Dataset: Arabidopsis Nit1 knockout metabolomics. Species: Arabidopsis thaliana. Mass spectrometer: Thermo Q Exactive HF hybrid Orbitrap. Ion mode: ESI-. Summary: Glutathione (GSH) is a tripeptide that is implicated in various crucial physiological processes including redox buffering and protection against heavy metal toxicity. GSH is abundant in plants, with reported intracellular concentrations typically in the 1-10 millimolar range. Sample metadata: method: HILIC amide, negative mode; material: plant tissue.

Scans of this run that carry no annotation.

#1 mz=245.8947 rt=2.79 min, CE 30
Peak	mass/charge	int
1	61.9871	999
2	199.9013	417
3	245.8948	372

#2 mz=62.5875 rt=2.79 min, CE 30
Peak	mass/charge	int
1	61.9869	999
2	62.9839	32
3	62.9910	9

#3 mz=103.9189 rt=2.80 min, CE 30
Peak	mass/charge	int
1	87.9242	6
2	103.9191	999

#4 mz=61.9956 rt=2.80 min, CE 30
Peak	mass/charge	int
1	61.9870	999

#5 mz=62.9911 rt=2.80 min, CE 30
Peak	mass/charge	int
1	62.9841	999
2	62.9909	295

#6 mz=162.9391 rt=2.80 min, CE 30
Peak	mass/charge	int
1	61.9871	999
2	116.9198	213

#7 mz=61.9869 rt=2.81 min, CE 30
Peak	mass/charge	int
1	61.9870	999

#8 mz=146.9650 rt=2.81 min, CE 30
Peak	mass/charge	int
1	61.9870	999

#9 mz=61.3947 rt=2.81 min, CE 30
Peak	mass/charge	int
1	61.3931	960
2	61.3971	986
3	61.5904	260
4	61.8530	999

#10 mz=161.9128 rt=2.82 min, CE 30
Peak	mass/charge	int
1	61.9870	64
2	115.9196	999
3	161.9128	297

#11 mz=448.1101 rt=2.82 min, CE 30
Peak	mass/charge	int
1	61.9870	999

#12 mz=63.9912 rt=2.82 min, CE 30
Peak	mass/charge	int
1	63.9913	999

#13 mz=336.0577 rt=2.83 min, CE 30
Peak	mass/charge	int
1	61.9870	999

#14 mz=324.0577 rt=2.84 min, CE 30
Peak	mass/charge	int
1	61.9870	999
2	175.0240	72

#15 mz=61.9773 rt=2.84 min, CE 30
Peak	mass/charge	int
1	61.9870	999

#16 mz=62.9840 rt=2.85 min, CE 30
Peak	mass/charge	int
1	62.9841	999
2	62.9910	300

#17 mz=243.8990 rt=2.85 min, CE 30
Peak	mass/charge	int
1	61.9870	999
2	103.9191	41
3	151.9152	38
4	197.9061	470
5	215.9203	51
6	243.8994	501

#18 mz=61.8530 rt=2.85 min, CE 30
Peak	mass/charge	int
1	61.9870	999

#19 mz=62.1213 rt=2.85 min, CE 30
Peak	mass/charge	int
1	61.9870	999

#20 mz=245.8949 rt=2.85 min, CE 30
Peak	mass/charge	int
1	61.9870	999
2	199.9013	410
3	245.8949	425

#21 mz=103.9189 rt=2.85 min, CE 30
Peak	mass/charge	int
1	103.9191	999
2	103.9404	8

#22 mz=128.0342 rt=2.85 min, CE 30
Peak	mass/charge	int
1	55.7267	16
2	75.5259	13
3	82.0287	19
4	128.0343	999

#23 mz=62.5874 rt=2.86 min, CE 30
Peak	mass/charge	int
1	61.9869	999
2	62.9839	27
3	62.9910	8

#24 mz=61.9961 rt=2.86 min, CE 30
Peak	mass/charge	int
1	61.9870	999

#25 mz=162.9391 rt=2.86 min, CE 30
Peak	mass/charge	int
1	61.9871	999
2	116.9197	202

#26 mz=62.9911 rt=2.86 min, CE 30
Peak	mass/charge	int
1	62.9841	999
2	62.9910	303

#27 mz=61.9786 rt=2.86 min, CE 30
Peak	mass/charge	int
1	61.9870	999

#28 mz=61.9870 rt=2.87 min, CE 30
Peak	mass/charge	int
1	61.9870	999

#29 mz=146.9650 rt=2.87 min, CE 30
Peak	mass/charge	int
1	61.9871	999

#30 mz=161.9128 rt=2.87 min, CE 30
Peak	mass/charge	int
1	61.9870	60
2	115.9196	999
3	161.9128	291

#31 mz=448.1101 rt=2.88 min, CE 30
Peak	mass/charge	int
1	61.9870	999

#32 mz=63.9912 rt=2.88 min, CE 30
Peak	mass/charge	int
1	63.9913	999

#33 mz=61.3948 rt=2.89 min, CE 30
Peak	mass/charge	int
1	61.3952	999
2	61.8523	548

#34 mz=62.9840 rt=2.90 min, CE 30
Peak	mass/charge	int
1	62.9841	999
2	62.9911	309

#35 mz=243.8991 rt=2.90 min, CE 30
Peak	mass/charge	int
1	61.9870	999
2	103.9191	51
3	151.9151	37
4	197.9061	430
5	215.9203	44
6	243.8995	391

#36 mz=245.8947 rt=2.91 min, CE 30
Peak	mass/charge	int
1	61.9870	999
2	199.9013	411
3	245.8948	374

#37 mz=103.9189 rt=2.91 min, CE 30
Peak	mass/charge	int
1	103.9191	999
2	103.9412	7

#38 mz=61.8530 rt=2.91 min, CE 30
Peak	mass/charge	int
1	61.9870	999

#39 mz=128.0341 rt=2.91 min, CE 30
Peak	mass/charge	int
1	50.8082	13
2	57.4513	15
3	67.8699	15
4	72.8404	13
5	128.0343	999

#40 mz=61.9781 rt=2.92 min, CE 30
Peak	mass/charge	int
1	61.9870	999

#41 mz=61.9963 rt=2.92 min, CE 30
Peak	mass/charge	int
1	61.9870	999

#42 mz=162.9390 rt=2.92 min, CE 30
Peak	mass/charge	int
1	61.9870	999
2	116.9197	173

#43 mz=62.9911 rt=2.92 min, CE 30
Peak	mass/charge	int
1	62.9841	999
2	62.9909	293

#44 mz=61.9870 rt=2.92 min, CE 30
Peak	mass/charge	int
1	61.9870	999

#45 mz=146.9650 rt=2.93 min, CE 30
Peak	mass/charge	int
1	61.9870	999

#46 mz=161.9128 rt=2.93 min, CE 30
Peak	mass/charge	int
1	61.9871	69
2	115.9196	999
3	161.9128	318

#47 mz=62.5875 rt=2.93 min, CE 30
Peak	mass/charge	int
1	61.9869	999
2	62.9839	29
3	62.9910	9

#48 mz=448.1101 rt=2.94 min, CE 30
Peak	mass/charge	int
1	61.9870	999

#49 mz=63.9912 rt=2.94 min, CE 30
Peak	mass/charge	int
1	63.9913	999

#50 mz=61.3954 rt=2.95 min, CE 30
Peak	mass/charge	int
1	61.3940	866
2	61.5804	224
3	61.8536	999

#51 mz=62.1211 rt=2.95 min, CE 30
Peak	mass/charge	int
1	61.9870	999

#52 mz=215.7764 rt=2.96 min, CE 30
Peak	mass/charge	int
1	60.0361	625
2	60.0822	591
3	103.9188	999
4	107.9055	696
5	129.0837	645
6	161.9749	699
7	187.8974	771
8	188.1379	585

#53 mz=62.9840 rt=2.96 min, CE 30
Peak	mass/charge	int
1	62.9841	999
2	62.9910	303

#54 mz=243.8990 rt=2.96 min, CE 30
Peak	mass/charge	int
1	61.9870	999
2	103.9191	44
3	151.9145	41
4	197.9061	455
5	215.9198	40
6	243.8995	433

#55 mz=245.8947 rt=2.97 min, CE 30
Peak	mass/charge	int
1	61.9871	999
2	199.9014	412
3	245.8950	460

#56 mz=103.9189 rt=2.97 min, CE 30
Peak	mass/charge	int
1	103.9191	999

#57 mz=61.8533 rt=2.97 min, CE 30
Peak	mass/charge	int
1	61.9870	999

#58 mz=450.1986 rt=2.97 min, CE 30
Peak	mass/charge	int
1	61.9871	999
2	63.9913	125

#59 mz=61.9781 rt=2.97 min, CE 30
Peak	mass/charge	int
1	61.9870	999

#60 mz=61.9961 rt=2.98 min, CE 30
Peak	mass/charge	int
1	61.9870	999

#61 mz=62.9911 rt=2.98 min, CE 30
Peak	mass/charge	int
1	62.9841	999
2	62.9909	291

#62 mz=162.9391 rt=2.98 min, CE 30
Peak	mass/charge	int
1	61.9871	999
2	116.9197	156

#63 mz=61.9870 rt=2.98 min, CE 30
Peak	mass/charge	int
1	61.9870	999
